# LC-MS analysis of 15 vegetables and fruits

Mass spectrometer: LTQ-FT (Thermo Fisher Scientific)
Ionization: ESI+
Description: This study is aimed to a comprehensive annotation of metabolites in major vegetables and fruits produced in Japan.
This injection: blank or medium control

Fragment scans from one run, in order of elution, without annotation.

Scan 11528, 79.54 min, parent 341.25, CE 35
325.18 / 100; 307.18 / 4; 247.18 / 1

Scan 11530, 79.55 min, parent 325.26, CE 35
307.24 / 48; 289.18 / 4; 269.12 / 100; 268.23 / 29; 267.46 / 4; 247.31 / 14; 170.99 / 5; 169.00 / 5; 154.90 / 4; 151.06 / 4

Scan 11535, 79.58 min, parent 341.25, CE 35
325.20 / 100; 307.28 / 4

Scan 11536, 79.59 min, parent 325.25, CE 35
307.11 / 39; 269.14 / 100; 268.10 / 25; 267.09 / 5; 247.11 / 11; 213.03 / 3; 211.02 / 3; 182.92 / 4; 170.93 / 3; 123.08 / 4

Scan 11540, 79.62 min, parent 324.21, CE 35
306.25 / 1; 268.10 / 100; 211.94 / 3

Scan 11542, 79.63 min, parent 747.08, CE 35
729.02 / 100; 728.05 / 71; 719.36 / 21; 714.32 / 28; 710.94 / 20; 700.46 / 20; 692.44 / 48; 667.18 / 43; 595.50 / 20; 439.43 / 20

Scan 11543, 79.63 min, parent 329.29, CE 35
311.22 / 100; 297.18 / 4; 287.91 / 5; 287.28 / 4; 283.20 / 12; 255.17 / 5; 252.90 / 17; 250.95 / 15; 249.23 / 5; 187.03 / 4

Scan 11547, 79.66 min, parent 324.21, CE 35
306.13 / 3; 268.14 / 100; 211.96 / 3

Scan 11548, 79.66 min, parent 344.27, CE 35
334.78 / 2; 327.10 / 4; 326.18 / 100; 313.18 / 2; 312.33 / 1; 309.32 / 1; 308.34 / 3; 295.15 / 3

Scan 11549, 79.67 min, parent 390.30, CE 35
373.29 / 3; 372.49 / 4; 359.02 / 13; 355.03 / 3; 354.27 / 1; 349.15 / 1; 341.29 / 100; 323.16 / 3; 146.82 / 1

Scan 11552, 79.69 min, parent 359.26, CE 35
341.29 / 73; 340.39 / 100; 323.25 / 4; 315.44 / 3; 314.37 / 6; 265.18 / 3; 251.17 / 6; 247.23 / 1; 105.94 / 4; 102.01 / 2

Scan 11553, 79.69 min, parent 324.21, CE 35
306.32 / 2; 305.60 / 1; 268.12 / 100; 212.07 / 4

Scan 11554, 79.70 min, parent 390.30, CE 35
373.12 / 2; 372.24 / 3; 359.13 / 11; 355.00 / 4; 341.21 / 100; 327.01 / 1; 323.19 / 1; 308.82 / 1; 297.16 / 1

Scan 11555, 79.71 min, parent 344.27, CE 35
327.15 / 3; 326.16 / 100; 313.21 / 2; 308.29 / 5; 295.04 / 2; 248.24 / 1

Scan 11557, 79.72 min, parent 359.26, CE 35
341.38 / 54; 340.39 / 100; 323.07 / 2; 315.53 / 2; 314.43 / 6; 265.18 / 3; 251.26 / 4; 106.02 / 5; 101.96 / 1

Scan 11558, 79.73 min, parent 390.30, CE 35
373.10 / 3; 372.32 / 6; 364.77 / 1; 359.02 / 12; 355.27 / 3; 341.21 / 100; 136.83 / 1

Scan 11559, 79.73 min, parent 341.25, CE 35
324.26 / 100; 311.06 / 2; 306.20 / 3; 300.27 / 2; 293.10 / 2; 248.31 / 2; 161.07 / 2; 135.00 / 3; 121.02 / 2; 108.93 / 2

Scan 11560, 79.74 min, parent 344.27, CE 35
335.06 / 1; 327.31 / 3; 326.25 / 100; 312.98 / 3; 308.25 / 4; 302.88 / 2; 295.19 / 3

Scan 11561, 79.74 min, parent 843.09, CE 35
825.12 / 100; 806.40 / 60; 796.66 / 58; 753.05 / 22; 737.13 / 23; 735.26 / 44; 727.04 / 22; 655.34 / 23; 636.23 / 22; 614.24 / 20

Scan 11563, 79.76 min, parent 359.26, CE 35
341.38 / 49; 340.50 / 100; 323.21 / 2; 317.78 / 1; 315.39 / 2; 314.32 / 4; 265.18 / 2; 251.16 / 3; 105.97 / 4; 102.02 / 2

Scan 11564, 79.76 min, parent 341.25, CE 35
325.15 / 2; 324.23 / 100; 323.58 / 6; 306.10 / 3; 292.94 / 4; 248.25 / 4; 232.24 / 2; 149.05 / 3; 134.86 / 4; 120.85 / 4

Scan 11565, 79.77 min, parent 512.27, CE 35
495.07 / 100; 494.14 / 21; 466.35 / 16; 452.31 / 19; 450.25 / 15; 437.38 / 18; 372.04 / 28; 354.06 / 15; 283.15 / 20; 237.96 / 20

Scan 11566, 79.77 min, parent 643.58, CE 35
626.47 / 31; 625.74 / 30; 625.02 / 27; 523.19 / 18; 503.36 / 25; 483.10 / 20; 415.13 / 21; 336.48 / 33; 335.33 / 100; 327.24 / 18

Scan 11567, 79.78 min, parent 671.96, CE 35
663.06 / 64; 654.81 / 72; 652.75 / 46; 635.47 / 54; 628.75 / 55; 626.42 / 65; 625.52 / 86; 501.23 / 61; 462.56 / 83; 455.24 / 100

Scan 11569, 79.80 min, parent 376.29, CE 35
367.05 / 10; 359.26 / 50; 358.38 / 41; 341.20 / 100; 334.94 / 13; 327.13 / 15; 320.18 / 11; 305.44 / 46; 291.34 / 11; 151.05 / 22

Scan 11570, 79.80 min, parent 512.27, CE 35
495.09 / 76; 494.20 / 100; 490.15 / 35; 481.08 / 27; 475.20 / 41; 463.13 / 47; 446.21 / 25; 313.37 / 22; 250.98 / 22; 188.99 / 24

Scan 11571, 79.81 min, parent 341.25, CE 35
324.21 / 100; 306.26 / 2; 300.65 / 2; 293.19 / 3; 256.19 / 2; 248.21 / 4; 247.18 / 2; 188.57 / 2; 135.98 / 2; 109.01 / 2

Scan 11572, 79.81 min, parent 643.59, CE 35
633.99 / 47; 626.24 / 34; 625.42 / 100; 621.50 / 50; 607.19 / 30; 597.65 / 82; 567.37 / 27; 335.81 / 42; 309.54 / 25; 237.20 / 33

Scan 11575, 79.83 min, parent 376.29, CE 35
367.04 / 25; 359.11 / 100; 358.21 / 82; 341.24 / 92; 335.10 / 23; 327.08 / 26; 320.38 / 22; 308.35 / 27; 305.34 / 54; 151.10 / 25

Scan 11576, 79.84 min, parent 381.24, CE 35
372.17 / 4; 364.14 / 8; 363.23 / 100; 353.26 / 3; 345.29 / 3; 335.17 / 3; 325.98 / 2; 323.05 / 2; 308.38 / 33; 295.18 / 2

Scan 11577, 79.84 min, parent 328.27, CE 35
310.98 / 7; 310.17 / 100; 300.21 / 3; 292.29 / 4; 282.29 / 10; 250.20 / 5; 249.51 / 3; 228.14 / 5; 214.04 / 4; 128.91 / 3

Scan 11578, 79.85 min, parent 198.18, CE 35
120.97 / 46; 113.90 / 35; 110.87 / 33; 106.91 / 65; 96.89 / 100; 94.92 / 48; 92.88 / 39; 82.85 / 89; 80.79 / 45; 68.81 / 39

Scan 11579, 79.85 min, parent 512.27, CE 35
495.30 / 100; 494.34 / 36; 493.57 / 29; 427.35 / 24; 397.78 / 42; 385.99 / 23; 295.25 / 46; 279.10 / 30; 271.09 / 63; 239.15 / 45

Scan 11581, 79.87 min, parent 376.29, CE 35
359.19 / 100; 358.35 / 55; 341.12 / 73; 327.06 / 31; 320.04 / 19; 313.39 / 12; 308.34 / 24; 305.26 / 25; 150.98 / 19; 119.23 / 15

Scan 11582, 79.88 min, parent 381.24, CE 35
364.37 / 3; 363.23 / 100; 352.62 / 2; 335.20 / 4; 319.25 / 3; 308.38 / 19; 307.75 / 7; 293.17 / 2; 238.15 / 2; 170.90 / 3

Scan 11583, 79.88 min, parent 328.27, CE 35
311.05 / 6; 310.18 / 100; 292.22 / 6; 282.33 / 5; 268.29 / 2; 250.05 / 8; 228.14 / 3; 227.02 / 2; 214.09 / 4; 130.79 / 2

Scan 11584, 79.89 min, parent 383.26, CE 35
365.15 / 100; 354.97 / 2; 341.74 / 36; 337.25 / 4; 310.52 / 4; 309.23 / 7; 301.45 / 2; 271.12 / 2; 265.20 / 3; 226.05 / 3

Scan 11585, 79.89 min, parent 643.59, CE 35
643.20 / 81; 625.41 / 79; 611.47 / 55; 597.15 / 75; 580.00 / 48; 537.18 / 51; 503.22 / 100; 453.26 / 59; 406.54 / 78; 345.18 / 65

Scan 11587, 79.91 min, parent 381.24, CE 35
364.33 / 4; 363.27 / 100; 353.19 / 2; 345.29 / 2; 335.16 / 3; 308.41 / 26; 239.11 / 2; 198.96 / 1; 171.04 / 5; 108.96 / 1

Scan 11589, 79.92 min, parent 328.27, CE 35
311.01 / 7; 310.17 / 100; 292.20 / 5; 282.12 / 8; 279.19 / 3; 250.11 / 4; 249.32 / 4; 228.13 / 3; 143.95 / 3; 142.85 / 3

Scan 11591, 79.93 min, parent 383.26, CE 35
366.39 / 4; 365.23 / 100; 347.35 / 3; 341.76 / 21; 337.15 / 4; 310.40 / 4; 309.29 / 8; 282.87 / 10; 271.12 / 4; 242.43 / 3

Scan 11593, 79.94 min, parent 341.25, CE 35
325.22 / 100; 307.33 / 3; 247.30 / 1

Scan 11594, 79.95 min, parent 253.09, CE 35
253.07 / 39; 238.04 / 14; 235.12 / 16; 225.11 / 14; 207.08 / 5; 197.09 / 7; 195.12 / 4; 152.06 / 4; 150.98 / 100; 128.92 / 10

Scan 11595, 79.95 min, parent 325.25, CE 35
307.19 / 41; 289.19 / 4; 269.19 / 100; 268.08 / 36; 247.26 / 10; 225.22 / 4; 213.07 / 7; 183.07 / 4; 170.99 / 4; 108.96 / 7

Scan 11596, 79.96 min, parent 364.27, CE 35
355.51 / 85; 347.10 / 81; 346.13 / 100; 332.94 / 49; 323.33 / 21; 322.73 / 27; 306.20 / 30; 207.82 / 20; 200.80 / 29; 190.23 / 22

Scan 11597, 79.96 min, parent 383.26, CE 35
366.07 / 8; 365.16 / 100; 355.23 / 3; 347.21 / 4; 341.74 / 22; 337.37 / 3; 309.40 / 8; 295.07 / 4; 271.17 / 3; 235.19 / 3

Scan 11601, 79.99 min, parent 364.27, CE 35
355.31 / 97; 347.12 / 69; 346.09 / 100; 333.13 / 15; 323.16 / 31; 320.80 / 23; 305.23 / 15; 290.11 / 14; 223.28 / 17; 146.73 / 12

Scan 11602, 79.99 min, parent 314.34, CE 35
297.29 / 5; 296.26 / 100; 283.04 / 2; 278.01 / 1; 272.89 / 6

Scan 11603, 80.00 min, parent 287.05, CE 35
287.01 / 100; 271.90 / 8; 269.24 / 23; 268.14 / 6; 259.07 / 11; 255.21 / 39; 244.31 / 8; 226.16 / 7; 201.01 / 7; 150.99 / 30

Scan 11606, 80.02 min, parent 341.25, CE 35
325.25 / 100; 324.19 / 4; 307.22 / 3

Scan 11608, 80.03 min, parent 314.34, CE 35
297.24 / 10; 296.26 / 100; 272.83 / 2; 185.66 / 1

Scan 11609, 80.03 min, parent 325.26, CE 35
308.30 / 4; 307.15 / 42; 269.10 / 100; 268.10 / 17; 247.22 / 14; 213.06 / 3; 211.04 / 4; 170.94 / 4; 169.07 / 4; 108.98 / 4

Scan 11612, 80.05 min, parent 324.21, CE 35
306.17 / 1; 268.13 / 100; 212.09 / 3

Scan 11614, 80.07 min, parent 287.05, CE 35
287.00 / 100; 271.98 / 8; 269.10 / 28; 268.12 / 14; 259.15 / 9; 255.22 / 30; 198.13 / 5; 162.97 / 8; 150.88 / 39; 122.99 / 7

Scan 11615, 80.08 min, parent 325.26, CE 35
307.12 / 41; 269.20 / 100; 268.15 / 26; 247.25 / 9; 213.04 / 4; 211.07 / 5; 168.99 / 4; 157.07 / 4; 142.88 / 4; 109.02 / 4

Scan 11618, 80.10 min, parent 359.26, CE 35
341.36 / 100; 340.64 / 58; 323.31 / 6; 317.49 / 3; 314.92 / 3; 313.28 / 6; 310.16 / 3; 265.30 / 10; 251.14 / 17; 247.08 / 5

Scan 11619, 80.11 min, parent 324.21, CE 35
306.23 / 1; 268.11 / 100; 212.13 / 3

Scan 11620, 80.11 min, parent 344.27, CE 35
327.24 / 2; 326.18 / 100; 313.19 / 2; 308.25 / 5; 295.06 / 2; 283.43 / 1

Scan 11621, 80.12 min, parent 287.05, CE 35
287.03 / 100; 272.10 / 7; 269.20 / 33; 268.14 / 19; 259.25 / 7; 255.21 / 39; 252.07 / 7; 251.15 / 7; 174.97 / 5; 150.89 / 43

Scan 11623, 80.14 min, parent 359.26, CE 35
344.16 / 3; 341.99 / 2; 341.06 / 100; 323.23 / 8; 314.29 / 4; 313.04 / 2; 265.30 / 10; 251.23 / 12; 247.20 / 5; 134.93 / 2
